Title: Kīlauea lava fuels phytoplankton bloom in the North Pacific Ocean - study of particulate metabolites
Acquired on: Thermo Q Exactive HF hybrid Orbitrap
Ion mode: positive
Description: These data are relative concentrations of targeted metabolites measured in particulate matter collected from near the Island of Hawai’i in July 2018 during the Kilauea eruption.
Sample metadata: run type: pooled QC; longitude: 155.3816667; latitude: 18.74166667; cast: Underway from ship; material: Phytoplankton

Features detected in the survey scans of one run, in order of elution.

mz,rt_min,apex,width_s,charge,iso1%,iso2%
295.1504,7.45,9.4e4,29,-,-,-
214.9856,7.45,3.5e4,6,-,-,-
167.1430,7.45,3.3e4,3,-,-,-
197.0199,7.45,4.6e4,4,-,-,-
98.9951,7.46,9.6e4,408,-,-,-
122.5570,7.46,3.6e4,8,-,-,-
144.9953,7.46,3.3e4,12,-,-,-
146.0386,7.46,1.2e5,311,-,-,-
132.0353,7.46,3.6e4,29,-,-,-
94.5461,7.47,1.8e5,7,-,-,-
158.0029,7.47,5.3e5,11,-,-,-
141.9833,7.47,3.6e4,3,-,-,-
297.1473,7.48,4.0e4,2,-,-,-
222.5972,7.49,6.0e4,10,-,-,-
200.9912,7.49,5.3e4,24,-,-,-
334.8716,7.49,3.3e4,58,-,-,-
116.1437,7.50,5.4e4,848,-,-,-
95.0496,7.50,3.8e5,4,-,-,-
111.5218,7.51,5.3e4,3,-,-,-
202.2166,7.51,8.0e4,26,-,-,-
165.0702,7.51,6.0e4,123,-,-,-
156.9906,7.52,1.9e5,3,-,-,-
101.7687,7.52,4.0e4,9,-,-,-
102.3008,7.52,3.4e4,23,-,-,-
378.2310,7.53,2.7e5,2,1,15,-
360.2203,7.53,2.1e5,2,1,20,-
94.5463,7.53,1.5e5,7,-,-,-
416.1779,7.53,5.6e4,2,-,-,-
400.2128,7.53,4.1e4,2,-,-,-
141.9834,7.54,3.8e4,4,-,-,-
156.9906,7.55,2.1e5,4,-,-,-
286.1568,7.55,9.3e4,3,1,29,-
144.9685,7.56,3.9e4,13,-,-,-
122.5367,7.56,3.4e4,9,-,-,-
330.1799,7.56,4.9e4,4,-,-,-
188.5634,7.57,2.1e5,3,-,-,-
124.0432,7.58,8.8e4,3,-,-,-
214.9861,7.58,4.7e4,12,-,-,-
102.0917,7.58,7.8e4,8,-,-,-
99.0139,7.58,3.5e4,4,-,-,-
135.0441,7.59,3.8e4,93,-,-,-
142.9386,7.59,3.5e4,76,-,-,-
188.5634,7.59,2.6e5,4,-,-,-
215.9800,7.59,1.9e5,138,-,-,-
329.1736,7.59,5.3e4,2,-,-,-
141.9834,7.59,4.8e4,3,-,-,-
95.0496,7.61,3.1e5,6,-,-,-
484.2696,7.61,1.8e5,3,1,29,-
183.9885,7.61,5.2e4,29,-,-,-
111.0206,7.61,5.0e5,9,-,-,-
141.9833,7.61,4.1e4,3,-,-,-
102.0916,7.64,7.1e4,1,-,-,-
102.0410,7.64,8.2e4,14,-,-,-
141.9834,7.64,3.9e4,3,-,-,-
90.0089,7.65,3.5e4,12,-,-,-
158.0029,7.65,5.2e5,9,-,-,-
522.9900,7.65,3.6e4,3,-,-,-
123.5475,7.65,3.5e4,55,-,-,-
432.2778,7.66,4.3e4,2,-,-,-
102.0273,7.67,7.2e4,2,-,-,-
102.0916,7.67,6.0e4,3,-,-,-
197.0201,7.67,4.9e4,12,-,-,-
188.5634,7.67,2.2e5,2,2,12,-
111.0205,7.68,4.8e5,5,-,-,-
95.0496,7.68,2.9e5,2,-,-,-
102.0270,7.68,6.1e4,4,-,-,-
198.1853,7.68,5.9e4,4,-,-,-
214.1801,7.68,4.6e4,7,-,-,-
197.0197,7.70,4.6e4,2,-,-,-
95.0496,7.71,2.5e5,3,-,-,-
489.2424,7.71,4.9e4,2,-,-,-
141.9834,7.71,4.7e4,2,-,-,-
222.5977,7.72,6.2e4,10,-,-,-
209.0766,7.73,7.5e4,5,-,-,-
168.9607,7.73,6.9e4,567,-,-,-
197.0200,7.73,5.1e4,2,-,-,-
188.5634,7.74,2.7e5,4,-,-,-
262.0495,7.75,3.3e4,64,-,-,-
156.9906,7.75,2.0e5,4,-,-,-
99.0141,7.75,4.4e4,4,-,-,-
167.5484,7.76,1.1e5,24,-,-,-
209.0767,7.76,1.0e5,15,-,-,-
329.0398,7.76,3.6e4,2,-,-,-
188.5634,7.76,2.9e5,5,-,-,-
111.0206,7.77,4.8e5,5,-,-,-
94.5460,7.77,1.6e5,15,-,-,-
274.0896,7.77,5.1e4,8,-,-,-
223.0125,7.77,3.6e4,136,-,-,-
111.5221,7.78,4.9e4,2,-,-,-
141.9834,7.78,4.6e4,5,-,-,-
101.7687,7.79,3.8e4,8,-,-,-
122.5384,7.80,3.5e4,10,-,-,-
290.2690,7.81,5.9e4,11,-,-,-
141.9834,7.81,4.6e4,6,-,-,-
102.0411,7.81,8.0e4,4,-,-,-
122.5565,7.81,3.6e4,3,-,-,-
102.0274,7.82,7.8e4,7,-,-,-
155.9873,7.82,4.4e4,115,-,-,-
214.9861,7.82,4.3e4,10,-,-,-
332.2796,7.82,3.6e4,2,-,-,-
